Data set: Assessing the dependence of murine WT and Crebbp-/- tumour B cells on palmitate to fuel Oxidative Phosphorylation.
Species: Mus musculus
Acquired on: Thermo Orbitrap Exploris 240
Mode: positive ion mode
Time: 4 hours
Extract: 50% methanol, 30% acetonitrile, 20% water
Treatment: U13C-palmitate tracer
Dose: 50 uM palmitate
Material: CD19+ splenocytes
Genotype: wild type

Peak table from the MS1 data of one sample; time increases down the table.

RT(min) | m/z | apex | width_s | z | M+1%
5.75 | 365.252 | 1.0e5 | 12 | - | -
5.75 | 126.117 | 9.6e4 | 13 | - | -
5.75 | 381.188 | 8.0e4 | 20 | - | -
5.75 | 536.141 | 6.2e4 | 17 | - | -
5.75 | 615.262 | 5.6e4 | 12 | - | -
5.75 | 249.123 | 4.9e4 | 12 | - | -
5.75 | 433.217 | 4.4e4 | 6 | - | -
5.77 | 127.134 | 2.0e5 | 14 | - | -
5.77 | 505.222 | 1.6e5 | 16 | 1 | 38
5.77 | 394.189 | 1.4e5 | 19 | - | -
5.77 | 627.116 | 1.2e5 | 62 | 1 | 43
5.77 | 167.163 | 9.5e4 | 14 | - | -
5.77 | 126.142 | 9.1e4 | 13 | - | -
5.77 | 421.200 | 8.1e4 | 16 | - | -
5.77 | 410.184 | 7.0e4 | 21 | - | -
5.77 | 290.072 | 6.9e4 | 14 | - | -
5.77 | 438.179 | 6.8e4 | 28 | - | -
5.77 | 513.326 | 5.1e4 | 19 | - | -
5.77 | 415.202 | 5.0e4 | 13 | - | -
5.77 | 336.311 | 4.4e4 | 26 | - | -
5.79 | 508.347 | 8.0e5 | 16 | 1 | 27
5.79 | 364.268 | 4.0e5 | 13 | 1 | 18
5.79 | 416.028 | 1.4e5 | 46 | - | -
5.79 | 438.305 | 1.2e5 | 12 | - | -
5.79 | 170.100 | 9.9e4 | 9 | - | -
5.79 | 380.174 | 9.5e4 | 14 | - | -
5.79 | 206.139 | 7.4e4 | 95 | - | -
5.79 | 188.092 | 6.9e4 | 14 | - | -
5.79 | 226.993 | 6.7e4 | 26 | - | -
5.79 | 396.169 | 6.4e4 | 18 | - | -
5.79 | 741.307 | 5.6e4 | 13 | - | -
5.79 | 336.148 | 5.2e4 | 21 | - | -
5.79 | 348.080 | 4.6e4 | 10 | - | -
5.79 | 181.097 | 4.5e4 | 25 | - | -
5.80 | 337.224 | 6.8e5 | 17 | 1 | 17
5.80 | 79.125 | 2.9e5 | 13 | - | -
5.80 | 118.077 | 1.4e5 | 5 | - | -
5.80 | 168.069 | 1.2e5 | 22 | - | -
5.80 | 506.206 | 1.2e5 | 16 | - | -
5.80 | 204.114 | 1.0e5 | 24 | - | -
5.80 | 279.159 | 8.0e4 | 8 | - | -
5.80 | 193.161 | 5.8e4 | 11 | - | -
5.80 | 146.980 | 5.4e4 | 89 | - | -
5.80 | 203.085 | 5.3e4 | 13 | - | -
5.80 | 478.171 | 5.2e4 | 20 | - | -
5.80 | 519.176 | 5.1e4 | 11 | - | -
5.82 | 190.107 | 6.3e5 | 101 | - | -
5.82 | 280.121 | 2.2e5 | 16 | - | -
5.82 | 214.102 | 1.5e5 | 33 | - | -
5.82 | 80.133 | 8.9e4 | 7 | - | -
5.82 | 215.103 | 8.6e4 | 13 | - | -
5.82 | 616.177 | 6.9e4 | 21 | - | -
5.82 | 239.201 | 5.4e4 | 18 | - | -
5.82 | 419.336 | 5.1e4 | 9 | - | -
5.82 | 89.071 | 4.5e4 | 31 | - | -
5.83 | 126.139 | 4.2e5 | 14 | - | -
5.83 | 128.082 | 1.9e5 | 4 | - | -
5.83 | 101.071 | 1.4e5 | 6 | - | -
5.83 | 176.128 | 1.2e5 | 10 | - | -
5.83 | 315.301 | 1.1e5 | 176 | - | -
5.83 | 124.087 | 1.0e5 | 6 | - | -
5.83 | 176.092 | 8.5e4 | 94 | - | -
5.83 | 157.097 | 7.9e4 | 40 | - | -
5.83 | 226.995 | 5.7e4 | 9 | - | -
5.83 | 200.128 | 4.4e4 | 30 | - | -
5.85 | 212.089 | 5.6e5 | 17 | - | -
5.85 | 277.199 | 6.4e4 | 53 | - | -
5.85 | 209.069 | 6.2e4 | 16 | - | -
5.85 | 370.186 | 4.9e4 | 34 | - | -
5.86 | 95.061 | 8.7e5 | 4 | - | -
5.86 | 113.090 | 9.7e4 | 90 | - | -
5.86 | 126.091 | 4.9e4 | 46 | - | -
5.88 | 240.109 | 5.9e4 | 12 | - | -
5.88 | 203.085 | 4.5e4 | 15 | - | -
5.88 | 136.087 | 4.4e4 | 14 | - | -
5.89 | 118.086 | 8.3e5 | 19 | - | -
5.89 | 243.134 | 4.9e4 | 87 | - | -
5.91 | 229.118 | 4.9e4 | 17 | - | -
5.91 | 166.975 | 4.8e4 | 10 | - | -
5.91 | 117.067 | 4.6e4 | 6 | - | -
5.91 | 317.154 | 4.4e4 | 8 | - | -
5.93 | 119.081 | 2.7e5 | 6 | - | -
5.93 | 339.621 | 2.3e5 | 59 | - | -
5.93 | 372.319 | 5.1e4 | 25 | - | -
5.93 | 193.160 | 5.1e4 | 20 | - | -
5.94 | 550.709 | 5.8e4 | 49 | - | -
5.94 | 487.285 | 4.5e4 | 14 | - | -
5.96 | 578.274 | 1.3e5 | 35 | - | -
5.97 | 97.991 | 5.3e4 | 58 | - | -
5.97 | 212.033 | 5.1e4 | 17 | - | -
5.99 | 119.081 | 6.7e5 | 4 | - | -
5.99 | 213.123 | 2.3e5 | 258 | - | -
5.99 | 256.059 | 6.0e4 | 10 | - | -
5.99 | 291.069 | 5.4e4 | 16 | - | -
6.00 | 434.039 | 1.2e5 | 25 | - | -
6.00 | 167.107 | 4.6e4 | 38 | - | -
6.02 | 70.065 | 9.6e5 | 7 | - | -
6.02 | 447.161 | 8.2e4 | 67 | - | -
6.02 | 430.597 | 4.6e4 | 4 | - | -
6.02 | 371.122 | 4.4e4 | 7 | - | -
